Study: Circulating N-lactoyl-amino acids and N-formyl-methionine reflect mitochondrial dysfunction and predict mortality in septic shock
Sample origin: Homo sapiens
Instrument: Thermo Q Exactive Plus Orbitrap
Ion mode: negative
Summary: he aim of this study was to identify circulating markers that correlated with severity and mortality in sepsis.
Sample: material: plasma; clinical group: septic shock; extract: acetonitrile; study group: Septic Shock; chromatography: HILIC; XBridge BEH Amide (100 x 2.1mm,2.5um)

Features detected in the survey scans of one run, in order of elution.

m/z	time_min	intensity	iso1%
128.005	6.07	2.9e5	-
105.038	6.07	1.6e5	-
146.046	6.09	6.6e5	-
307.115	6.09	4.8e5	-
185.076	6.09	2.0e5	-
659.953	6.09	1.7e5	-
174.088	6.11	4.3e5	-
204.971	6.11	2.5e5	-
118.041	6.11	1.5e5	-
247.985	6.13	2.3e5	-
305.057	6.13	1.5e5	-
680.958	6.15	7.4e5	-
575.496	6.15	4.7e5	-
950.928	6.15	2.0e5	-
305.083	6.15	1.9e5	-
411.991	6.17	5.7e5	35
144.025	6.17	3.8e5	-
885.964	6.17	3.6e5	-
97.027	6.17	3.5e5	-
553.013	6.17	3.5e5	-
628.477	6.17	3.4e5	-
701.023	6.17	3.2e5	-
183.014	6.17	3.2e5	-
768.521	6.17	2.7e5	-
966.960	6.17	2.3e5	-
354.016	6.17	2.0e5	-
565.969	6.17	1.5e5	-
691.194	6.17	1.4e5	-
862.002	6.19	6.4e5	-
81.991	6.19	4.3e5	-
669.479	6.19	3.9e5	-
553.988	6.19	3.8e5	-
79.451	6.19	3.7e5	-
914.986	6.19	3.3e5	-
304.995	6.19	2.7e5	-
833.485	6.19	2.4e5	-
82.114	6.19	2.0e5	-
717.044	6.21	6.8e5	-
873.984	6.21	5.5e5	-
616.497	6.21	5.3e5	77
739.501	6.21	4.7e5	-
305.200	6.21	4.2e5	-
884.956	6.21	4.0e5	-
223.132	6.21	3.8e5	-
710.481	6.21	3.7e5	-
838.043	6.21	3.7e5	65
688.974	6.21	3.6e5	-
727.020	6.21	3.5e5	-
606.970	6.21	3.4e5	-
729.975	6.21	3.4e5	48
792.483	6.21	3.4e5	-
850.024	6.21	3.3e5	-
616.021	6.21	3.3e5	-
821.504	6.21	3.2e5	-
962.050	6.21	2.9e5	-
897.945	6.21	2.6e5	-
96.759	6.21	2.6e5	-
387.279	6.21	2.5e5	-
272.013	6.21	2.0e5	-
328.000	6.21	1.9e5	-
124.998	6.21	1.9e5	-
533.992	6.23	6.9e5	-
768.021	6.23	6.6e5	-
635.992	6.23	6.0e5	-
469.064	6.23	5.7e5	-
721.959	6.23	5.1e5	-
832.983	6.23	5.1e5	-
594.990	6.23	5.1e5	-
534.017	6.23	4.8e5	-
944.007	6.23	4.7e5	-
647.972	6.23	4.4e5	-
803.962	6.23	4.4e5	-
106.986	6.23	4.3e5	-
472.037	6.23	3.6e5	-
860.995	6.23	3.6e5	-
920.045	6.23	3.5e5	-
763.462	6.23	3.4e5	-
751.482	6.23	3.2e5	-
304.842	6.23	3.1e5	-
856.944	6.23	3.0e5	-
73.002	6.23	3.0e5	-
108.007	6.23	2.8e5	-
126.006	6.23	2.5e5	-
802.954	6.23	2.4e5	-
73.001	6.23	2.0e5	-
223.058	6.23	1.5e5	-
413.170	6.25	5.4e5	-
545.973	6.25	4.4e5	-
495.174	6.25	3.5e5	-
140.110	6.25	3.5e5	-
639.956	6.25	3.4e5	-
598.955	6.25	3.3e5	-
815.943	6.25	1.8e5	-
692.938	6.25	1.4e5	-
368.976	6.27	7.4e5	-
286.974	6.27	7.3e5	-
516.951	6.27	2.5e5	-
222.062	6.28	6.1e5	-
104.036	6.28	6.0e5	-
352.946	6.28	2.6e5	-
434.949	6.28	2.5e5	-
193.035	6.28	2.4e5	-
76.970	6.28	2.1e5	-
176.044	6.28	1.8e5	-
90.028	6.28	1.5e5	-
327.069	6.28	1.3e5	-
76.032	6.28	1.2e5	-
261.059	6.28	1.2e5	-
111.020	6.28	1.0e5	-
195.051	6.30	6.2e5	-
117.019	6.30	3.6e5	-
347.003	6.30	3.5e5	-
91.030	6.30	2.3e5	-
118.051	6.30	2.1e5	-
621.037	6.30	2.0e5	-
367.105	6.30	1.9e5	-
158.939	6.30	1.7e5	-
121.045	6.30	1.5e5	-
127.051	6.30	1.4e5	-
72.993	6.30	1.3e5	-
663.047	6.30	1.3e5	-
174.088	6.30	1.3e5	-
283.264	6.30	8.2e4	-
357.029	6.30	8.0e4	-
110.072	6.30	7.8e4	-
97.030	6.30	5.3e4	-
120.038	6.30	4.9e4	-
77.016	6.30	3.2e4	-
671.077	6.32	7.2e5	51
581.044	6.32	6.1e5	34
147.030	6.32	5.9e5	-
693.059	6.32	4.9e5	52
132.030	6.32	3.1e5	-
146.046	6.32	3.1e5	-
115.004	6.32	2.8e5	-
431.023	6.32	2.5e5	-
539.033	6.32	1.6e5	30
78.265	6.32	1.6e5	-
733.051	6.32	1.4e5	-
523.003	6.32	9.6e4	-
112.040	6.32	9.5e4	-
307.115	6.32	8.9e4	-
110.009	6.32	8.8e4	-
238.084	6.32	8.7e4	-
227.005	6.32	8.4e4	-
116.035	6.32	7.9e4	-
373.126	6.32	7.3e4	-
92.043	6.32	7.0e4	-
256.055	6.32	6.2e4	-
322.135	6.32	5.0e4	-
171.066	6.32	4.8e4	-
127.015	6.32	4.0e4	-
196.983	6.32	4.0e4	-
140.897	6.32	2.9e4	-
287.977	6.32	2.6e4	-
135.027	6.34	3.9e5	-
395.056	6.34	3.3e5	-
117.016	6.34	3.0e5	-
261.073	6.34	3.0e5	-
166.984	6.34	2.9e5	-
457.031	6.34	2.2e5	-
351.009	6.34	2.0e5	-
190.036	6.34	2.0e5	-
221.067	6.34	1.5e5	-
293.176	6.34	1.4e5	-
605.005	6.34	1.2e5	42
122.025	6.34	1.1e5	-
152.046	6.34	1.1e5	-
166.015	6.34	1.0e5	-
153.999	6.34	8.3e4	-
174.041	6.34	7.6e4	-
100.004	6.34	6.2e4	-
129.092	6.34	6.0e4	-
197.093	6.34	5.8e4	-
199.170	6.34	5.5e4	-
391.001	6.34	5.5e4	-
132.020	6.34	5.2e4	-
199.007	6.34	4.4e4	-
175.072	6.34	4.4e4	-
143.071	6.34	4.3e4	-
126.020	6.34	4.1e4	-
687.009	6.36	1.2e5	-
155.046	6.36	1.0e5	-
143.035	6.36	8.3e4	-
562.995	6.36	6.8e4	-
114.936	6.36	6.1e4	-
157.994	6.36	5.3e4	-
727.001	6.36	4.8e4	-
644.998	6.36	4.8e4	-
117.056	6.36	4.2e4	-
130.051	6.36	4.1e4	-
135.030	6.38	4.3e5	-
91.030	6.38	2.3e5	-
131.035	6.38	1.6e5	-
396.115	6.38	8.6e4	-
96.970	6.38	6.2e4	-
710.969	6.38	5.7e4	-
112.937	6.40	4.0e5	-
270.943	6.40	2.0e5	-
352.946	6.40	1.8e5	-
182.989	6.40	1.1e5	-
310.935	6.40	9.1e4	-
103.004	6.40	7.6e4	-
228.932	6.40	5.4e4	-
572.959	6.40	3.4e4	-
662.910	6.40	2.8e4	-
123.020	6.40	2.7e4	-
564.874	6.40	2.4e4	-
474.941	6.42	9.4e4	-
638.948	6.42	5.0e4	-
704.919	6.42	3.7e4	-
122.036	6.42	3.7e4	-
498.903	6.42	3.5e4	-
646.878	6.42	3.0e4	-
116.934	6.42	2.9e4	-
144.066	6.42	2.8e4	-
150.031	6.42	2.6e4	-
686.870	6.42	2.5e4	-
159.067	6.42	2.3e4	-
215.068	6.44	6.4e5	10
105.038	6.44	3.5e5	-
255.060	6.44	2.8e5	-
144.976	6.44	1.8e5	-
255.048	6.44	1.7e5	-
71.014	6.44	1.4e5	-
277.042	6.44	1.0e5	-
141.071	6.44	8.0e4	-
540.913	6.44	6.7e4	-
156.013	6.44	5.8e4	-
359.045	6.44	5.5e4	-
123.902	6.44	5.3e4	-
376.907	6.44	4.9e4	-
415.142	6.44	4.4e4	-
171.041	6.44	4.1e4	-
122.968	6.44	4.0e4	-
507.215	6.44	3.9e4	-
156.998	6.44	3.8e4	-
622.916	6.44	3.8e4	-
134.047	6.44	3.8e4	-
291.121	6.44	3.5e4	-
288.998	6.44	3.4e4	-
302.948	6.44	3.3e4	-
94.005	6.44	3.0e4	-
135.971	6.44	2.8e4	-
680.958	6.44	2.8e4	-
158.970	6.44	2.7e4	-
239.040	6.44	2.6e4	-
461.203	6.44	2.5e4	-
369.980	6.44	2.5e4	-
185.076	6.46	6.4e5	-
413.171	6.46	3.5e5	-
229.094	6.46	3.4e5	-
416.145	6.46	3.2e5	-
508.219	6.46	2.8e5	-
118.041	6.46	1.8e5	-
389.126	6.46	1.8e5	-
352.146	6.46	1.4e5	-
96.009	6.46	1.4e5	-
285.990	6.46	1.4e5	-
435.153	6.46	1.4e5	-
335.139	6.46	1.2e5	-
392.939	6.46	1.0e5	-
123.048	6.46	8.7e4	-
499.219	6.46	7.1e4	-
556.944	6.46	6.4e4	-
184.073	6.46	4.9e4	-
412.167	6.46	4.9e4	-
485.203	6.46	4.1e4	-
614.986	6.46	4.1e4	-
89.043	6.46	3.9e4	-
171.007	6.46	3.9e4	-
344.958	6.46	3.7e4	-
101.981	6.46	3.4e4	-
311.097	6.46	3.2e4	-
384.951	6.46	3.2e4	-
228.090	6.46	2.8e4	-
207.051	6.46	2.7e4	-
368.920	6.46	2.7e4	-
102.028	6.46	2.6e4	-
149.055	6.48	7.9e4	-
458.910	6.48	6.2e4	-
114.980	6.48	3.8e4	-
108.021	6.48	3.0e4	-
426.962	6.48	2.8e4	-
344.006	6.50	3.9e5	-
318.020	6.50	1.3e5	-
156.001	6.50	6.5e4	-
365.988	6.50	5.4e4	-
340.002	6.50	3.4e4	-
281.249	6.50	3.1e4	-
274.105	6.53	5.8e5	9
91.030	6.53	2.0e5	-
112.052	6.53	1.2e5	-
236.078	6.53	6.2e4	-
346.902	6.53	6.2e4	-
175.018	6.53	3.9e4	-
446.954	6.53	3.8e4	-
217.083	6.53	3.0e4	-
178.963	6.55	6.9e5	-
98.965	6.55	5.1e5	-
96.963	6.55	4.4e5	-
282.948	6.55	3.1e5	-
358.841	6.55	2.6e5	-
411.020	6.55	2.4e5	-
402.805	6.55	2.3e5	-
240.938	6.55	2.2e5	-
632.205	6.55	2.0e5	-
255.233	6.55	1.4e5	22
120.938	6.55	1.3e5	-
433.002	6.55	1.1e5	-
484.808	6.55	9.0e4	-
136.953	6.55	8.1e4	-
180.943	6.55	8.0e4	-
424.879	6.55	6.2e4	-
224.906	6.55	5.3e4	-
566.811	6.55	4.4e4	-
574.934	6.55	3.6e4	-
110.036	6.55	3.2e4	-
178.062	6.55	3.1e4	-
140.036	6.55	2.6e4	-
530.844	6.55	2.6e4	-
130.061	6.55	2.3e4	-
238.892	6.57	5.3e5	-
260.873	6.57	5.1e5	-
96.964	6.57	4.3e5	-
336.859	6.57	4.2e5	-
88.988	6.57	3.8e5	-
190.036	6.57	2.8e5	-
218.905	6.57	2.2e5	-
380.823	6.57	2.2e5	-
342.877	6.57	2.0e5	-
96.965	6.57	1.3e5	-
544.736	6.57	1.2e5	-
114.933	6.57	1.0e5	-
382.869	6.57	8.7e4	-
143.916	6.57	7.9e4	-
134.916	6.57	7.8e4	-
96.929	6.57	7.4e4	-
142.051	6.57	7.2e4	-
96.993	6.57	7.1e4	-
102.064	6.57	6.2e4	-
202.941	6.57	5.9e4	-
276.847	6.57	5.5e4	-
105.047	6.57	5.2e4	-
166.015	6.57	4.9e4	-
552.951	6.57	4.6e4	-
262.869	6.57	3.4e4	-
596.917	6.57	3.2e4	-
95.953	6.57	3.1e4	-
344.872	6.57	2.4e4	-
129.019	6.59	6.5e5	-
240.007	6.59	1.3e5	-
364.951	6.59	9.7e4	-
227.104	6.59	8.5e4	-
236.988	6.59	8.2e4	-
476.966	6.59	7.3e4	-
219.062	6.59	6.4e4	-
106.041	6.59	5.2e4	-
240.871	6.59	4.9e4	-
99.926	6.59	4.1e4	-
135.019	6.59	4.0e4	-
358.851	6.59	3.3e4	-
618.898	6.59	3.1e4	-
300.866	6.59	2.8e4	-
123.057	6.59	2.7e4	-
210.972	6.59	2.5e4	-
130.041	6.59	2.5e4	-
118.023	6.59	2.2e4	-
194.906	6.61	6.4e5	-
107.046	6.61	4.6e5	-
195.051	6.61	3.1e5	-
131.046	6.61	1.9e5	-
328.985	6.61	1.7e5	-
104.036	6.61	1.7e5	-
322.941	6.61	1.7e5	-
195.906	6.61	1.1e5	-
306.910	6.61	1.0e5	-
117.929	6.61	8.6e4	-
388.913	6.61	7.7e4	-
404.944	6.61	6.7e4	-
298.922	6.61	4.9e4	-
99.009	6.61	4.5e4	-
236.953	6.61	3.8e4	-
167.021	6.61	3.1e4	-
157.062	6.61	2.6e4	-
220.945	6.63	5.2e4	-
82.954	6.63	4.0e4	-
373.010	6.65	2.9e5	-
175.025	6.65	2.0e5	-
93.010	6.67	1.7e5	-
86.025	6.67	1.7e5	-
115.076	6.67	9.8e4	-
115.040	6.67	8.9e4	-
347.003	6.69	4.6e5	-
348.999	6.69	2.4e5	-
143.082	6.71	6.8e5	-
292.101	6.71	5.8e5	-
215.067	6.71	4.8e5	-
114.056	6.71	4.7e5	-
157.098	6.71	4.6e5	-
